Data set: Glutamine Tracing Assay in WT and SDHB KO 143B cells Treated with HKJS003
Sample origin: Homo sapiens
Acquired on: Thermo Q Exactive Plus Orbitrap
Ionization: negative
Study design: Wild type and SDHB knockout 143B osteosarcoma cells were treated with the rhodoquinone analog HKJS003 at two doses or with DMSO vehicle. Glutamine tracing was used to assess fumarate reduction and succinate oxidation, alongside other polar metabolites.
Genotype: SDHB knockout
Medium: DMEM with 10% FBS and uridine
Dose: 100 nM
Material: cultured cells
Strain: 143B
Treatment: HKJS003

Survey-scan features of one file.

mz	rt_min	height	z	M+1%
669.062	10.80	6.4e4	-	-
243.062	10.80	5.7e4	-	-
251.064	10.80	5.4e4	-	-
310.584	10.80	3.7e5	2	42
308.076	10.80	3.6e5	2	35
673.080	10.80	2.8e5	-	-
679.094	10.80	2.3e5	1	58
410.058	10.80	6.8e4	1	20
261.073	10.82	3.1e5	-	-
620.175	10.82	1.8e5	-	-
273.002	10.82	1.3e5	-	-
409.061	10.82	1.2e5	-	-
720.145	10.82	1.1e5	-	-
714.130	10.82	1.1e5	-	-
404.044	10.82	1.1e5	-	-
715.129	10.82	1.0e5	-	-
248.054	10.82	1.0e5	-	-
719.148	10.82	7.1e4	-	-
266.090	10.82	6.0e4	-	-
473.006	10.83	5.4e4	-	-
229.046	10.85	2.0e5	-	-
374.943	10.85	1.1e5	1	15
146.054	10.85	9.2e4	-	-
254.904	10.85	1.2e5	-	-
252.915	10.85	8.3e4	-	-
194.936	10.87	4.4e5	-	-
370.969	10.87	1.7e5	1	8
134.071	10.87	1.6e5	-	-
345.025	10.87	1.5e5	-	-
76.003	10.87	1.3e5	-	-
216.919	10.87	1.1e5	-	-
160.062	10.87	9.5e4	-	-
203.093	10.87	9.1e4	-	-
147.030	10.87	8.9e4	-	-
230.105	10.87	8.7e4	-	-
115.014	10.87	8.2e4	-	-
164.082	10.87	8.0e4	-	-
162.078	10.87	8.0e4	-	-
158.071	10.87	8.0e4	-	-
132.019	10.87	7.8e4	-	-
158.035	10.87	7.7e4	-	-
169.051	10.87	7.2e4	-	-
176.082	10.87	6.8e4	-	-
142.040	10.87	6.7e4	-	-
162.030	10.87	6.0e4	-	-
180.077	10.87	5.8e4	-	-
153.030	10.87	5.7e4	-	-
101.034	10.87	5.5e4	-	-
99.007	10.87	5.4e4	-	-
372.985	10.87	3.7e5	1	8
282.953	10.87	1.5e5	-	-
138.970	10.89	1.5e5	-	-
216.981	10.89	1.3e5	-	-
79.956	10.89	6.9e4	-	-
113.060	10.89	5.6e4	-	-
272.915	10.89	5.5e4	-	-
296.820	10.89	5.4e4	-	-
260.840	10.90	7.1e4	-	-
196.923	10.92	5.1e5	-	-
259.840	10.92	5.0e5	-	-
216.909	10.92	4.3e5	-	-
118.941	10.92	2.4e5	-	-
97.958	10.92	1.9e5	-	-
98.963	10.92	1.8e5	-	-
197.885	10.92	1.3e5	-	-
176.916	10.92	1.2e5	-	-
195.926	10.92	9.2e4	-	-
179.882	10.92	8.6e4	-	-
550.937	10.92	1.1e5	-	-
522.942	10.92	5.4e4	1	23
251.962	10.94	4.0e5	2	21
74.992	10.94	1.2e5	-	-
205.072	10.94	8.6e4	-	-
338.005	10.94	6.6e4	-	-
288.987	10.94	6.1e4	-	-
87.019	10.94	5.7e4	-	-
96.962	10.97	1.2e5	-	-
290.968	10.97	9.7e4	-	-
129.031	10.97	5.7e4	-	-
188.968	10.97	5.4e4	-	-
602.913	10.97	1.4e5	-	-
442.018	10.97	5.6e4	-	-
402.995	10.99	3.3e5	1	10
353.899	10.99	8.8e4	1	15
119.034	10.99	7.4e4	-	-
206.163	10.99	6.6e4	-	-
299.007	10.99	6.5e4	-	-
486.969	10.99	6.5e4	-	-
129.038	10.99	6.1e4	-	-
99.044	10.99	6.0e4	-	-
274.965	10.99	5.6e4	-	-
358.916	10.99	5.6e4	-	-
114.018	11.02	3.5e5	-	-
197.040	11.02	1.1e5	-	-
158.035	11.02	8.3e4	-	-
176.057	11.02	7.0e4	-	-
135.019	11.02	6.9e4	-	-
199.073	11.02	6.8e4	-	-
211.073	11.02	6.8e4	-	-
172.051	11.02	6.7e4	-	-
89.013	11.02	6.5e4	-	-
169.051	11.02	6.3e4	-	-
149.035	11.02	6.0e4	-	-
241.012	11.02	5.6e4	-	-
150.001	11.02	5.4e4	-	-
129.018	11.04	5.1e5	-	-
136.051	11.04	4.8e5	-	-
177.022	11.04	3.8e5	-	-
176.018	11.04	2.8e5	-	-
132.028	11.04	1.9e5	-	-
294.994	11.04	1.2e5	-	-
184.954	11.04	1.1e5	-	-
134.071	11.04	1.0e5	-	-
436.956	11.04	6.5e4	-	-
176.046	11.04	6.2e4	-	-
91.930	11.04	5.6e4	-	-
153.030	11.04	5.5e4	-	-
87.035	11.06	7.7e4	-	-
290.945	11.06	6.2e4	-	-
131.025	11.06	5.9e4	-	-
170.046	11.11	6.0e4	-	-
199.062	11.11	5.9e4	-	-
678.986	11.12	1.0e5	1	17
360.971	11.14	4.2e5	1	7
168.990	11.14	2.8e5	-	-
700.969	11.14	8.6e4	-	-
438.914	11.14	1.9e5	1	17
398.956	11.17	1.8e5	-	-
478.923	11.17	6.2e4	1	15
458.949	11.19	1.4e5	-	-
175.024	11.19	7.6e4	-	-
194.900	11.19	6.0e4	-	-
423.162	11.19	5.7e4	1	18
480.931	11.19	5.6e4	-	-
604.071	11.19	9.8e4	-	-
605.069	11.19	6.3e4	1	30
89.014	11.23	6.6e4	-	-
251.470	11.23	5.6e4	-	-
236.903	11.24	5.9e4	-	-
481.978	11.26	3.0e5	-	-
251.968	11.26	1.5e5	2	24
504.945	11.26	9.6e4	-	-
173.118	11.26	6.6e4	-	-
155.070	11.28	5.9e4	-	-
148.062	11.28	5.9e4	-	-
403.008	11.28	5.6e4	-	-
213.149	11.28	5.4e4	-	-
369.000	11.31	3.5e5	1	9
264.952	11.31	5.5e4	-	-
131.081	11.36	3.7e5	-	-
254.913	11.36	1.4e5	-	-
176.935	11.36	1.4e5	-	-
198.040	11.36	8.7e4	-	-
190.062	11.36	5.5e4	-	-
133.065	11.36	5.4e4	-	-
194.946	11.38	2.2e5	-	-
83.013	11.38	8.0e4	-	-
144.110	11.38	7.2e4	-	-
143.034	11.38	6.5e4	-	-
199.073	11.38	6.5e4	-	-
234.914	11.38	5.4e4	-	-
104.034	11.38	5.4e4	-	-
178.025	11.40	3.2e5	-	-
94.003	11.40	1.3e5	-	-
76.003	11.40	1.3e5	-	-
119.072	11.40	6.0e4	-	-
177.041	11.40	5.9e4	-	-
93.000	11.40	5.5e4	-	-
111.044	11.40	5.4e4	-	-
300.010	11.43	7.7e4	-	-
176.018	11.43	6.4e4	-	-
99.044	11.43	6.3e4	-	-
125.023	11.45	9.8e4	-	-
101.034	11.45	6.2e4	-	-
277.106	11.48	6.4e4	-	-
252.924	11.48	6.2e4	-	-
117.018	11.50	3.0e5	-	-
115.014	11.50	6.7e4	-	-
198.917	11.50	5.4e4	-	-
156.056	11.52	1.0e5	-	-
148.062	11.52	7.5e4	-	-
188.093	11.52	7.4e4	-	-
149.035	11.52	6.1e4	-	-
172.070	11.52	6.0e4	-	-
422.088	11.55	1.7e5	1	14
399.010	11.57	7.4e4	-	-
343.066	11.60	2.5e5	-	-
174.946	11.62	2.5e5	-	-
338.049	11.62	1.8e5	-	-
344.062	11.62	1.4e5	-	-
304.061	11.62	5.6e4	-	-
209.050	11.65	7.3e4	-	-
378.030	11.65	5.8e4	-	-
95.915	11.67	9.2e4	-	-
143.035	11.67	7.4e4	-	-
155.035	11.67	5.6e4	-	-
172.051	11.67	5.4e4	-	-
153.030	11.67	5.4e4	-	-
372.016	11.67	7.8e4	-	-
371.018	11.69	1.3e5	-	-
